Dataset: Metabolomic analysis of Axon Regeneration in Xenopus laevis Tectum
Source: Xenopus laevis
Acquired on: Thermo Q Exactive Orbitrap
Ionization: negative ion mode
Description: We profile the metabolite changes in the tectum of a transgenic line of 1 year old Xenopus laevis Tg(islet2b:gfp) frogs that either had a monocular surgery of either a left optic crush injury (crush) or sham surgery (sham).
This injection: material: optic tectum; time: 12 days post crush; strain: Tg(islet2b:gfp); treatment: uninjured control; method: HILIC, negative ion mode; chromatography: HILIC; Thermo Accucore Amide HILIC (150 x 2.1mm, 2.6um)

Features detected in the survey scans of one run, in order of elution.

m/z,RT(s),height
168.989,240,8.3e4
155.873,240,7.2e4
172.093,241,1.5e5
197.042,241,9.7e4
277.131,241,6.9e4
803.565,241,6.9e4
826.561,243,1.4e5
281.099,243,1.1e5
265.019,243,1.1e5
171.007,243,8.3e4
90.987,244,2.8e5
172.092,244,2.2e5
203.799,244,1.2e5
91.072,244,1.2e5
182.988,244,7.9e4
171.102,244,7.9e4
152.022,244,6.0e4
993.659,244,5.8e4
133.013,244,5.0e4
91.026,245,2.7e5
197.031,245,2.2e5
824.546,245,1.4e5
802.561,245,1.1e5
185.022,245,8.4e4
212.041,245,6.3e4
220.100,245,6.1e4
804.578,246,3.4e5
850.562,246,2.5e5
198.839,246,4.5e4
103.002,247,1.6e5
774.530,247,8.1e4
825.549,248,7.8e4
144.066,248,6.4e4
462.299,248,5.4e4
195.050,249,3.6e5
198.026,250,3.7e4
557.321,252,7.7e4
115.020,252,6.2e4
141.018,253,5.5e4
852.575,254,4.0e4
